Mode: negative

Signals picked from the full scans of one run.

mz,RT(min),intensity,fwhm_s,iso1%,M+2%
697.513,17.47,4.8e1,7,-,-
199.850,17.50,9.0e1,4,-,-
805.628,17.50,6.7e1,13,-,-
234.823,17.50,6.4e1,7,-,-
134.893,17.54,2.7e2,51,-,-
117.925,17.55,6.1e1,27,-,-
234.818,17.55,5.8e1,13,-,-
805.620,17.57,6.8e1,25,58,-
669.487,17.58,1.4e2,4,56,18
691.523,17.59,3.8e1,6,-,-
123.904,17.60,7.7e1,6,-,-
125.901,17.60,5.2e1,6,-,-
114.935,17.61,7.5e1,8,-,-
214.835,17.61,7.3e1,5,-,-
223.801,17.61,6.1e1,5,-,-
212.832,17.61,4.3e1,4,-,-
406.269,17.61,4.0e1,9,-,-
114.938,17.61,7.3e1,7,-,-
132.870,17.61,6.4e1,11,-,-
685.521,17.61,3.8e1,3,53,-
529.426,17.62,5.1e1,6,42,-
405.269,17.63,1.7e2,57,-,-
465.339,17.64,6.1e1,4,-,-
134.864,17.64,5.2e1,5,-,-
481.331,17.67,4.1e1,5,-,-
807.609,17.68,3.9e1,3,-,-
451.341,17.69,4.8e1,4,-,-
132.866,17.71,3.9e1,5,-,-
697.484,17.72,3.3e2,5,49,19
719.475,17.72,5.5e1,6,55,-
481.342,17.73,3.9e1,6,-,-
136.889,17.74,8.8e1,4,-,-
199.852,17.74,6.5e1,10,-,-
465.339,17.74,6.0e1,5,-,-
113.927,17.76,4.7e1,15,-,-
144.924,17.78,6.0e1,26,-,-
117.923,17.78,5.4e1,5,-,-
188.892,17.82,1.1e3,2,-,-
342.817,17.82,4.2e2,2,-,-
334.788,17.82,3.5e2,2,-,-
104.909,17.82,3.1e2,2,-,-
654.675,17.82,2.6e2,3,-,-
114.939,17.82,2.6e2,2,-,-
699.622,17.82,2.0e2,2,-,-
693.610,17.82,1.4e2,3,-,-
145.932,17.82,1.2e2,2,-,-
157.933,17.82,1.0e2,3,-,-
180.862,17.83,5.6e2,2,-,-
184.859,17.83,1.8e2,2,-,-
461.777,17.83,8.5e1,3,-,-
172.830,17.83,5.0e2,4,-,-
174.830,17.83,2.8e2,3,-,-
168.837,17.84,2.1e2,4,-,-
102.948,17.84,1.1e2,2,-,-
115.921,17.84,7.2e1,2,-,-
170.834,17.85,2.9e2,6,-,-
207.836,17.85,6.1e1,5,-,-
241.794,17.87,9.1e1,3,-,-
314.734,17.87,8.6e1,4,-,-
166.837,17.87,7.6e1,3,-,-
158.846,17.88,1.5e2,2,-,-
134.895,17.88,1.4e2,3,-,-
267.740,17.88,6.3e1,2,-,-
196.814,17.88,4.7e1,3,-,-
269.737,17.89,1.0e2,3,-,-
157.864,17.89,3.9e1,4,-,-
125.873,17.90,1.8e2,7,-,-
127.872,17.90,1.2e2,7,-,-
141.869,17.90,7.7e1,6,-,-
143.868,17.90,4.6e1,4,-,-
126.883,17.91,1.0e2,9,-,-
128.879,17.91,7.3e1,7,-,-
172.870,17.91,4.1e1,7,-,-
207.833,17.92,5.7e1,8,-,-
252.832,17.93,4.7e1,5,-,-
699.643,17.93,3.8e1,5,-,-
136.909,17.94,8.6e1,8,-,-
297.825,17.94,7.2e1,3,-,-
208.842,17.94,3.9e1,5,-,-
180.899,17.95,8.9e1,9,-,-
560.676,17.95,5.1e1,9,-,-
170.872,17.95,4.3e1,6,-,-
182.896,17.95,3.9e1,8,-,-
469.782,17.96,5.8e1,13,-,-
174.879,17.97,6.4e1,8,-,-
145.930,17.97,5.3e1,9,-,-
568.697,17.97,4.2e1,4,-,-
262.860,17.98,9.4e1,18,-,-
453.787,17.98,5.7e1,3,-,-
253.840,17.98,4.5e1,5,-,-
364.797,17.99,4.6e1,6,-,-
307.855,18.00,1.3e2,7,-,-
173.871,18.00,9.7e1,16,-,-
525.710,18.00,5.3e1,10,-,-
379.784,18.00,5.0e1,6,-,-
420.786,18.00,4.6e1,8,-,-
116.926,18.00,3.9e1,6,-,-
263.866,18.00,1.2e2,19,-,-
755.563,18.00,4.0e1,7,-,-
102.948,18.01,1.6e2,20,-,-
218.868,18.01,6.4e1,19,-,-
716.635,18.01,5.0e1,8,-,-
654.638,18.01,4.2e1,7,-,-
642.645,18.01,3.8e1,4,-,-
146.938,18.02,1.2e2,19,-,-
217.861,18.02,9.3e1,20,-,-
570.709,18.03,8.3e1,15,18,-
352.853,18.03,7.2e1,10,-,-
453.783,18.04,6.9e1,9,-,-
424.783,18.04,4.5e1,8,-,-
190.928,18.05,1.5e2,17,-,-
334.794,18.05,5.4e1,11,-,-
364.802,18.05,4.1e1,4,-,-
336.863,18.07,4.5e1,5,-,-
217.864,18.19,5.1e1,5,-,-
102.949,18.28,8.4e1,9,-,-
102.949,18.42,6.9e1,16,-,-
190.928,18.60,3.8e1,9,-,-
137.009,18.74,5.9e1,55,-,-
102.951,19.08,3.8e1,4,-,-
